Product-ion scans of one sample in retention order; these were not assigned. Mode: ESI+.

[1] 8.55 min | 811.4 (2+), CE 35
BIG PEAKS (above 30% of base peak): 736.6 680.4 | MID-SIZE PEAKS (10-30%): 679.8 737.4 722.7 666.1 1165.4 788.1 1164.4 1222.5 | SMALL PEAKS (below 10%): 1221.5 1065.4 666.9 727.7 1066.4 788.8 793.2 1166.5

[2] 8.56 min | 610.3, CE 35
BIG PEAKS (above 30% of base peak): 397.2 448.2 | MID-SIZE PEAKS (10-30%): 577.2 398.2 449.3 195.1 365.2 436.2 368.3 | SMALL PEAKS (below 10%): 236.2 578.2 366.2 174.1 224.2 380.1 434.2 192.2 336.2

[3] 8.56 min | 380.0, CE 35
BIG PEAKS (above 30% of base peak): 311.8 | SMALL PEAKS (below 10%): 310.1

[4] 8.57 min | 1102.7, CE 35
BIG PEAKS (above 30% of base peak): 666.3 665.4 1084.4 1044.3 648.4 | MID-SIZE PEAKS (10-30%): 486.2 647.2 339.2 608.4 485.3 989.5 | SMALL PEAKS (below 10%): 835.5 893.4 664.7 892.3 834.3 632.0 504.2

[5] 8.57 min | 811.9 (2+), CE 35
BIG PEAKS (above 30% of base peak): 736.8 680.2 737.5 681.0 | MID-SIZE PEAKS (10-30%): 1165.5 666.2 723.0 788.4 1222.5 1066.4 | SMALL PEAKS (below 10%): 667.0 1164.5 793.5 789.1 1166.5 728.6 1221.4 995.4

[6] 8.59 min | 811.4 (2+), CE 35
BIG PEAKS (above 30% of base peak): 736.6 680.1 | MID-SIZE PEAKS (10-30%): 737.4 1164.5 1165.5 723.0 788.5 666.3 1221.6 681.0 665.7 | SMALL PEAKS (below 10%): 1065.4 1222.5 793.0 787.8 722.3 727.6 1066.4

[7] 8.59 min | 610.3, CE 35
BIG PEAKS (above 30% of base peak): 448.2 397.2 | MID-SIZE PEAKS (10-30%): 449.3 398.3 577.2 195.2 436.1 365.2 368.2 | SMALL PEAKS (below 10%): 236.1 578.3 366.3 174.2 224.3 437.2 380.0 434.3 348.2

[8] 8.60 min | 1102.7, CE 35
BIG PEAKS (above 30% of base peak): 666.3 665.2 1084.5 1044.4 | MID-SIZE PEAKS (10-30%): 648.4 486.3 485.3 607.3 647.4 536.2 608.2 | SMALL PEAKS (below 10%): 392.3 893.4 339.2 989.6 505.2 504.5 875.4

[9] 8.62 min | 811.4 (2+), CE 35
BIG PEAKS (above 30% of base peak): 736.9 680.1 736.3 666.1 | MID-SIZE PEAKS (10-30%): 1165.4 722.7 788.1 1164.4 681.0 1222.5 1221.4 667.0 1065.4 1066.4 | SMALL PEAKS (below 10%): 793.2 727.7 723.6 794.0

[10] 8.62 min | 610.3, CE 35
BIG PEAKS (above 30% of base peak): 448.1 397.2 | MID-SIZE PEAKS (10-30%): 398.2 577.2 449.2 195.1 365.2 436.1 368.1 236.2 | SMALL PEAKS (below 10%): 578.3 366.2 434.2 174.2 336.2 348.3 224.2 592.3

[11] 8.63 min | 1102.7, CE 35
BIG PEAKS (above 30% of base peak): 666.3 665.2 1044.3 1084.6 | MID-SIZE PEAKS (10-30%): 648.3 485.6 607.2 608.2 647.4 | SMALL PEAKS (below 10%): 504.2 893.2 339.2 486.6 989.5 514.2 971.5 892.4 713.4

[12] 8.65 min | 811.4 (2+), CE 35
BIG PEAKS (above 30% of base peak): 736.6 680.2 737.4 | MID-SIZE PEAKS (10-30%): 666.2 1165.5 722.7 788.2 681.0 1222.5 1164.4 | SMALL PEAKS (below 10%): 793.2 1066.5 793.9 1166.5 1221.5 723.6 1065.4 667.0

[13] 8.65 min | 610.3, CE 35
BIG PEAKS (above 30% of base peak): 448.2 397.2 | MID-SIZE PEAKS (10-30%): 398.2 449.2 577.2 195.1 365.2 436.2 368.1 | SMALL PEAKS (below 10%): 236.2 578.2 366.3 592.2 434.2 192.2 591.2 437.2 380.2

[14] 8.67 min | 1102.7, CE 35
BIG PEAKS (above 30% of base peak): 666.3 665.2 | MID-SIZE PEAKS (10-30%): 648.3 1044.4 1084.5 647.1 486.2 608.4 | SMALL PEAKS (below 10%): 339.1 487.0 892.3 485.4 893.2 607.6 834.3 633.3 971.6 860.3

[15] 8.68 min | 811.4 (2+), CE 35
BIG PEAKS (above 30% of base peak): 736.6 680.1 737.4 | MID-SIZE PEAKS (10-30%): 666.1 1165.4 723.0 680.9 788.2 1164.5 1222.5 | SMALL PEAKS (below 10%): 1221.5 1065.4 1066.4 722.3 666.9 793.2 1166.5 794.0

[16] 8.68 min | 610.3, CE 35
BIG PEAKS (above 30% of base peak): 448.2 397.2 | MID-SIZE PEAKS (10-30%): 449.2 398.2 577.2 195.1 368.1 365.2 436.2 | SMALL PEAKS (below 10%): 578.3 236.2 366.3 224.2 434.2 592.3 174.1 437.2 435.5

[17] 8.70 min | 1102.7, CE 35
BIG PEAKS (above 30% of base peak): 666.3 665.2 1084.5 | MID-SIZE PEAKS (10-30%): 1044.4 647.5 486.3 648.3 485.3 893.3 | SMALL PEAKS (below 10%): 608.3 892.5 514.3 607.3 834.5 504.3 989.2 971.5 339.2

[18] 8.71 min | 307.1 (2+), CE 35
BIG PEAKS (above 30% of base peak): 355.1 130.0 298.6 484.1 275.6 269.6 242.7 | MID-SIZE PEAKS (10-30%): 409.1 538.1 | SMALL PEAKS (below 10%): 381.0 356.2 288.9 299.2 466.1 485.1 179.2 270.2 260.6

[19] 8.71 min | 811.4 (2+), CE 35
BIG PEAKS (above 30% of base peak): 736.6 680.0 | MID-SIZE PEAKS (10-30%): 1164.4 737.4 665.8 1165.4 666.5 680.9 723.1 722.3 1221.5 788.5 | SMALL PEAKS (below 10%): 1065.4 1222.5 793.2 727.8 787.7 1066.5

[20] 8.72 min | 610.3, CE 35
BIG PEAKS (above 30% of base peak): 397.2 448.2 | MID-SIZE PEAKS (10-30%): 449.2 577.2 398.3 195.1 365.2 436.2 | SMALL PEAKS (below 10%): 368.1 578.2 236.2 366.2 174.2 592.3 591.3 437.2 434.2 192.3

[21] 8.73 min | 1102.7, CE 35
BIG PEAKS (above 30% of base peak): 666.2 665.2 1084.6 | MID-SIZE PEAKS (10-30%): 648.3 1044.3 486.2 485.3 892.3 607.2 647.3 | SMALL PEAKS (below 10%): 608.3 893.3 859.7 391.4 504.3 514.4 876.2 989.4

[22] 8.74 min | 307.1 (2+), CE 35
BIG PEAKS (above 30% of base peak): 355.1 130.1 298.5 484.1 275.6 269.6 | MID-SIZE PEAKS (10-30%): 242.6 409.1 538.1 | SMALL PEAKS (below 10%): 381.1 299.3 243.2 231.1 356.1 260.7 289.0 466.1 179.2

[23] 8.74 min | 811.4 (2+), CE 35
BIG PEAKS (above 30% of base peak): 736.6 680.1 | MID-SIZE PEAKS (10-30%): 737.4 666.2 1165.5 1164.4 723.0 681.0 788.4 1222.4 | SMALL PEAKS (below 10%): 667.0 1221.4 722.3 727.6 1065.4 1166.5 793.2 1066.5

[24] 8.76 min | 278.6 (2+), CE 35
BIG PEAKS (above 30% of base peak): 270.1 130.1 298.0 247.1 427.1 | SMALL PEAKS (below 10%): 241.1 255.6 84.1 214.2 493.1 481.1 352.1 270.7 409.1 261.3 299.1 324.1 231.0

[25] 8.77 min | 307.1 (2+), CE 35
BIG PEAKS (above 30% of base peak): 355.1 130.1 298.6 484.1 275.6 242.7 269.6 | MID-SIZE PEAKS (10-30%): 409.2 538.0 | SMALL PEAKS (below 10%): 381.0 356.2 299.2 289.1 270.2 131.1 485.1 177.2 466.1

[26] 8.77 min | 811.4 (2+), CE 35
BIG PEAKS (above 30% of base peak): 737.0 680.4 736.3 | MID-SIZE PEAKS (10-30%): 666.1 679.8 1165.4 1164.4 788.6 722.7 727.9 1066.5 1222.5 | SMALL PEAKS (below 10%): 1221.5 666.8 1166.3 788.0 1065.4 793.2

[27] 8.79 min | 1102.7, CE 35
BIG PEAKS (above 30% of base peak): 666.3 665.1 1084.5 | MID-SIZE PEAKS (10-30%): 1044.3 647.4 486.3 648.4 607.3 485.3 | SMALL PEAKS (below 10%): 339.1 608.3 892.4 504.2 487.2 893.5 971.3 874.7 746.2

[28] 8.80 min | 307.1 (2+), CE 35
BIG PEAKS (above 30% of base peak): 355.0 130.1 298.6 484.1 275.6 269.7 242.7 | MID-SIZE PEAKS (10-30%): 409.0 538.2 | SMALL PEAKS (below 10%): 381.2 356.1 260.8 485.1 289.0 231.2 466.1 276.3 131.1

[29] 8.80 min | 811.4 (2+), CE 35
BIG PEAKS (above 30% of base peak): 736.6 680.0 | MID-SIZE PEAKS (10-30%): 666.1 737.5 722.6 1165.4 1164.4 680.9 788.1 | SMALL PEAKS (below 10%): 1222.4 1221.5 1066.4 1065.4 793.2 1166.6 793.9 727.7 788.9

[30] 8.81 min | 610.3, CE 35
BIG PEAKS (above 30% of base peak): 397.3 448.1 | MID-SIZE PEAKS (10-30%): 449.2 577.2 398.3 195.1 436.1 365.2 | SMALL PEAKS (below 10%): 236.2 368.2 578.3 174.1 366.3 434.2 592.3 224.2 591.3 369.2

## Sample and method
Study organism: Spinacia oleracea
MS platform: LTQ-FT (Thermo Fisher Scientific)
This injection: treatment: UV cut film; organism: Spinacia oleracea; tissue: leaf
